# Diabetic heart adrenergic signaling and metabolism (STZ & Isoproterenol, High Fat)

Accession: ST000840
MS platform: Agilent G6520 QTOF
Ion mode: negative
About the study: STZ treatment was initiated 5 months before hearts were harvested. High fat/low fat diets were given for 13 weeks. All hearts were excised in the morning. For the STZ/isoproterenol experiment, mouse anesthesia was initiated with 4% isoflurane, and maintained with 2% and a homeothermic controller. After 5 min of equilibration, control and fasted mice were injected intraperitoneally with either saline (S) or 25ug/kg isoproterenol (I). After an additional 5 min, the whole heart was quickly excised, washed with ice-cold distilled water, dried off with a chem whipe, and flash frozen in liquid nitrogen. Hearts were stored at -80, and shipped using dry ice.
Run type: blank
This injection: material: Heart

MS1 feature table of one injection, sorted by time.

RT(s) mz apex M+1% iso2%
1601 462.274 9.5e2 - -
1601 366.889 9.3e2 - -
1601 781.404 7.1e2 - -
1601 490.295 6.7e2 - -
1601 803.389 6.3e2 - -
1601 817.403 6.3e2 - -
1601 294.893 6.1e2 - -
1601 839.421 5.7e2 - -
1601 704.380 5.3e2 - -
1601 600.333 5.1e2 - -
1602 434.296 1.3e3 - -
1602 390.254 1.3e3 - -
1602 753.378 1.3e3 - -
1602 275.220 9.6e2 - -
1602 737.373 9.2e2 - -
1602 644.356 8.2e2 - -
1602 476.313 7.9e2 - -
1602 739.372 7.1e2 - -
1602 736.360 6.4e2 - -
1602 630.337 6.2e2 - -
1602 903.432 6.1e2 - -
1602 728.379 6.0e2 - -
1602 138.937 5.9e2 - -
1602 794.388 5.7e2 - -
1602 745.383 5.6e2 - -
1602 472.259 5.4e2 - -
1603 675.362 1.0e3 - -
1603 233.042 9.2e2 - -
1603 755.401 8.9e2 - -
1603 791.397 8.9e2 - -
1603 645.352 8.5e2 - -
1603 273.886 7.3e2 - -
1603 290.907 7.3e2 - -
1603 136.891 6.7e2 - -
1603 565.319 6.7e2 - -
1603 875.425 6.0e2 - -
1603 731.367 5.9e2 - -
1603 901.440 5.5e2 - -
1603 695.341 5.3e2 - -
1603 845.399 5.1e2 - -
1604 609.354 1.1e3 - -
1604 297.824 7.9e2 - -
1604 676.373 7.7e2 - -
1604 529.295 7.3e2 - -
1604 530.320 7.0e2 - -
1604 883.435 6.3e2 - -
1604 313.909 5.9e2 - -
1605 435.283 1.3e3 - -
1605 174.060 1.0e3 - -
1605 445.283 8.7e2 - -
1605 574.315 7.6e2 - -
1605 209.934 7.6e2 - -
1605 765.366 7.2e2 - -
1605 293.891 7.0e2 - -
1605 655.353 6.4e2 - -
1605 939.445 5.2e2 - -
1606 488.289 1.1e3 - -
1606 404.233 8.5e2 - -
1606 111.005 8.0e2 - -
1606 757.394 7.0e2 - -
1606 278.152 6.7e2 - -
1606 406.249 5.9e2 - -
1607 176.927 9.4e2 - -
1607 513.294 9.2e2 - -
1607 515.287 8.4e2 - -
1607 361.191 6.9e2 - -
1608 311.909 8.4e2 - -
1608 548.296 6.9e2 - -
1608 446.268 5.9e2 - -
1608 197.960 5.7e2 - -
1609 592.332 9.1e2 - -
1609 735.370 8.7e2 66 -
1609 452.996 8.0e2 - -
1609 247.047 8.0e2 - -
1609 636.361 6.0e2 - -
1609 789.360 6.0e2 - -
1609 365.223 5.6e2 - -
1609 290.904 5.6e2 - -
1609 1015.992 5.4e2 - -
1609 662.381 5.3e2 - -
1609 93.123 5.2e2 - -
1610 138.940 7.1e2 - -
1610 230.917 6.6e2 - -
1610 625.358 6.4e2 - -
1610 444.251 6.1e2 - -
1610 996.011 5.5e2 - -
1611 447.018 1.1e3 46 63
1611 470.253 7.1e2 - -
1611 490.302 6.6e2 - -
1611 476.317 6.6e2 - -
1611 517.283 6.3e2 - -
1611 276.936 6.0e2 - -
1611 465.274 5.4e2 - -
1611 219.846 5.3e2 - -
1612 403.014 1.3e3 - -
1612 230.988 1.1e3 - -
1612 418.242 8.1e2 - -
1612 383.068 7.5e2 - -
1612 120.038 6.1e2 - -
1612 767.389 5.8e2 - -
1612 405.017 5.5e2 - -
1613 509.132 1.1e3 - -
1613 429.010 1.0e3 45 74
1613 445.292 9.8e2 - -
1613 453.001 9.6e2 - -
1613 665.338 7.5e2 - -
1613 522.989 7.3e2 - -
1613 315.055 7.2e2 - -
1613 385.068 6.0e2 - -
1613 711.353 5.7e2 - -
1613 547.311 5.7e2 - -
1613 755.403 5.5e2 - -
1613 332.912 5.5e2 - -
1614 223.031 6.5e2 - -
1614 313.912 6.3e2 - -
1614 98.953 5.5e2 - -
1614 729.363 5.5e2 - -
1614 339.037 5.2e2 - -
1615 335.906 1.0e3 - -
1615 463.285 9.8e2 - -
1615 565.325 6.5e2 - -
1616 503.282 1.3e3 - -
1616 233.043 9.1e2 - -
1616 347.213 7.7e2 - -
1616 513.288 6.7e2 - -
1616 346.069 6.6e2 - -
1617 176.899 1.2e3 - -
1617 195.906 1.0e3 - -
1617 283.267 9.3e2 - -
1617 177.042 5.6e2 - -
1618 293.891 6.8e2 - -
1618 289.908 6.6e2 - -
1618 299.821 6.5e2 - -
1619 394.977 8.3e2 - -
1619 276.932 8.2e2 - -
1619 338.895 8.2e2 - -
1619 408.281 7.0e2 - -
1619 280.903 6.9e2 - -
1619 208.071 6.8e2 - -
1620 116.930 9.9e2 - -
1620 302.930 7.7e2 - -
1620 448.280 7.2e2 - -
1620 379.925 6.0e2 - -
1620 504.299 5.9e2 - -
1620 294.892 5.6e2 - -
1621 316.884 1.0e3 - -
1621 938.999 9.7e2 - -
1621 380.904 9.1e2 - -
1621 358.881 6.6e2 - -
1621 404.229 6.0e2 - -
1621 264.008 5.9e2 - -
1621 527.975 5.6e2 - -
1622 423.051 1.0e3 - -
1622 233.047 8.6e2 - -
1622 185.154 6.7e2 - -
1622 437.284 6.4e2 - -
1622 318.151 6.1e2 - -
1623 321.076 1.0e3 - -
1623 111.001 9.7e2 - -
1623 209.934 6.7e2 - -
1623 293.896 6.5e2 - -
1624 663.344 7.5e2 - -
1624 592.337 6.2e2 - -
1624 361.189 6.2e2 - -
1624 477.279 6.0e2 - -
1625 673.369 9.6e2 - -
1625 404.236 7.2e2 - -
1625 120.038 5.4e2 - -
1626 423.044 1.0e3 - -
1626 325.181 6.7e2 - -
1626 197.958 6.4e2 - -
1626 270.894 6.1e2 - -
1627 432.270 7.1e2 - -
1628 316.880 6.6e2 - -
1628 579.084 5.2e2 - -
1629 325.028 1.0e3 - -
1629 304.168 5.2e2 - -
1630 445.288 7.5e2 - -
1630 636.363 5.3e2 - -
1631 330.916 1.1e3 - -
1631 241.218 7.7e2 - -
1631 297.240 6.9e2 - -
1632 213.187 1.1e3 - -
1632 545.106 1.0e3 - -
1632 594.967 9.9e2 - -
1632 366.887 7.8e2 - -
1632 146.028 7.3e2 - -
1632 459.299 6.0e2 - -
1632 294.891 5.9e2 - -
1632 209.067 5.9e2 - -
1632 448.268 5.6e2 - -
1632 647.076 5.3e2 - -
1633 213.185 1.0e3 - -
1633 565.064 6.4e2 - -
1633 136.894 5.9e2 - -
1634 523.099 8.4e2 - -
1634 385.062 7.5e2 - -
1634 582.074 6.3e2 - -
1634 242.964 5.5e2 - -
1635 289.062 1.1e3 - -
1635 316.882 7.9e2 - -
1635 383.070 7.3e2 - -
1635 360.125 6.6e2 - -
1635 1159.992 6.0e2 - -
1635 644.964 5.9e2 - -
1635 505.114 5.6e2 - -
1636 273.885 8.7e2 - -
1636 321.210 6.7e2 - -
1637 580.966 8.2e2 - -
1637 361.118 5.4e2 - -
1638 279.163 1.3e3 - -
1638 353.198 9.7e2 - -
1638 644.953 8.6e2 - -
1638 397.228 7.6e2 - -
1638 446.254 6.5e2 - -
1638 469.942 5.8e2 - -
1639 447.274 1.1e3 - -
1639 174.056 7.6e2 - -
1639 247.052 6.8e2 - -
1640 353.202 1.1e3 - -
1640 128.036 9.8e2 - -
1640 432.264 7.8e2 - -
1640 321.205 7.8e2 - -
1640 494.969 6.8e2 - -
1640 459.307 6.3e2 - -
1640 547.103 5.6e2 - -
1640 358.882 5.5e2 - -
1640 592.323 5.3e2 - -
1641 176.896 1.1e3 - -
1641 330.976 9.1e2 - -
1641 593.127 6.9e2 - -
1641 515.289 6.8e2 54 -
1641 475.299 6.3e2 - -
1641 991.952 6.3e2 - -
1641 271.227 6.0e2 - -
1642 120.038 7.2e2 - -
1642 428.139 7.2e2 - -
1642 323.187 7.1e2 - -
1642 197.958 6.8e2 - -
1642 474.284 5.1e2 - -
1643 174.956 1.2e3 - -
1643 323.191 8.3e2 - -
1643 463.284 7.5e2 - -
1643 448.278 6.8e2 - -
1643 176.926 6.0e2 - -
1643 230.916 5.2e2 - -
1644 485.089 1.2e3 33 -
1644 501.265 7.5e2 - -
1644 440.870 6.5e2 - -
1644 307.192 6.2e2 - -
1644 488.085 5.6e2 - -
1644 177.040 5.5e2 - -
1644 361.187 5.4e2 - -
1645 499.298 5.5e2 - -
1646 479.178 1.3e3 - -
1646 407.274 1.2e3 - -
1646 463.117 1.1e3 - -
1646 485.082 1.0e3 38 -
1646 233.044 9.0e2 - -
1646 380.902 8.3e2 - -
1646 350.858 6.7e2 - -
1646 416.269 6.4e2 - -
1646 539.144 5.8e2 - -
1647 569.097 1.2e3 39 -
1647 487.089 1.1e3 - -
1647 487.284 1.0e3 - -
1647 281.249 9.0e2 - -
1647 587.108 7.6e2 52 -
1648 996.010 6.8e2 - -
1648 464.115 5.4e2 - -
1649 449.289 9.0e2 - -
1650 177.044 6.4e2 - -
1650 635.362 6.1e2 - -
1651 380.976 1.0e3 - -
1651 425.261 8.1e2 - -
1652 469.283 7.5e2 - -
1652 340.199 6.7e2 - -
1652 494.976 5.6e2 - -
1652 379.921 5.2e2 - -
1653 138.942 6.5e2 - -
1653 230.916 5.7e2 - -
1653 581.366 5.6e2 - -
1653 529.292 5.3e2 - -
1653 398.862 5.2e2 - -
1654 466.124 8.7e2 - -
1655 120.037 6.7e2 - -
1656 314.905 1.1e3 - -
1656 351.223 1.0e3 - -
1656 513.299 6.3e2 - -
1656 588.962 6.1e2 - -
1656 448.277 6.1e2 - -
1656 350.860 6.0e2 - -
1657 330.914 1.1e3 - -
1657 233.041 7.6e2 - -
1657 177.040 7.3e2 - -
1658 395.249 9.1e2 - -
1658 600.235 8.7e2 - -
1658 380.908 7.9e2 - -
1658 439.275 6.5e2 - -
1658 361.192 6.1e2 - -
1658 463.287 5.8e2 - -
1658 332.915 5.4e2 - -
1658 530.966 5.4e2 - -
1659 332.859 6.9e2 - -
1659 503.276 5.8e2 - -
1659 297.156 5.7e2 - -
1660 364.890 8.0e2 - -
1660 247.047 7.9e2 - -
1660 273.882 7.4e2 - -
1661 518.151 5.4e2 - -
1662 241.217 9.1e2 - -
1662 302.929 7.5e2 - -
1662 581.960 6.1e2 - -
1663 289.060 1.2e3 - -
1663 515.285 6.0e2 - -
1663 298.914 5.8e2 - -
1664 195.907 1.1e3 - -
1664 519.120 7.3e2 - -
1664 521.988 5.8e2 - -
1665 311.168 9.3e2 - -
1665 171.139 9.1e2 - -
1665 473.279 7.0e2 - -
1665 313.911 6.0e2 - -
1665 539.143 5.5e2 - -
1665 469.947 5.2e2 - -
1666 409.247 6.2e2 - -
1667 330.919 1.0e3 - -
1667 713.191 8.8e2 - -
1667 285.101 7.5e2 - -
1668 432.268 5.5e2 - -
1669 447.278 8.5e2 - -
1670 230.986 5.9e2 - -
1670 691.975 5.5e2 - -
1670 701.510 5.2e2 - -
1671 247.048 9.4e2 - -
1671 156.946 7.8e2 - -
1671 380.905 5.8e2 - -
1672 489.286 7.7e2 - -
1672 330.861 5.4e2 - -
1672 332.910 5.2e2 - -
1673 273.887 6.8e2 - -
1675 280.903 9.2e2 - -
1675 330.916 8.5e2 - -
1675 208.071 7.1e2 - -
1675 332.862 6.0e2 - -
1675 242.966 5.3e2 - -
1677 314.903 9.7e2 - -
1677 156.950 7.0e2 - -
1677 339.202 6.3e2 - -
1677 311.909 6.1e2 - -
1678 661.202 6.5e2 - -
1678 138.940 6.0e2 - -
1678 364.892 5.4e2 - -
1678 489.278 5.2e2 - -
1679 325.027 7.5e2 - -
1679 432.267 6.6e2 - -
1679 313.906 5.4e2 - -
1679 481.246 5.2e2 - -
1680 242.961 5.4e2 - -
1681 197.958 5.9e2 - -
1681 494.970 5.5e2 - -
1681 271.100 5.2e2 - -
1682 311.169 8.2e2 - -
1682 333.272 5.7e2 - -
1684 316.882 9.6e2 - -
1684 579.134 5.4e2 - -
1685 128.036 8.8e2 - -
1685 274.883 7.1e2 - -
1685 553.201 6.0e2 - -
1686 577.140 5.5e2 - -
1687 679.163 6.3e2 - -
1688 285.098 7.9e2 - -
1688 719.170 6.3e2 - -
1689 311.172 9.4e2 - -
1689 208.068 6.4e2 - -
1690 173.958 1.3e3 - -
1690 877.947 5.3e2 - -
1691 120.039 5.6e2 - -
1692 284.270 7.4e2 - -
1692 325.023 7.4e2 - -
1692 146.027 7.0e2 - -
1692 393.290 6.6e2 - -
1692 589.175 6.0e2 55 68
1692 380.898 5.8e2 - -
1692 318.148 5.6e2 - -
1693 432.267 6.8e2 - -
1693 273.883 6.1e2 - -
1694 440.873 7.6e2 - -
1694 330.977 6.6e2 - -
1694 379.912 5.6e2 - -
1695 314.907 9.4e2 - -
1695 156.951 5.9e2 - -
1695 695.176 5.7e2 - -
1695 444.972 5.6e2 - -
1696 233.046 8.5e2 - -
1696 963.496 7.1e2 - -
1696 416.264 5.7e2 - -
1696 445.229 5.4e2 - -
1697 325.028 7.4e2 - -
1698 553.194 8.1e2 - -
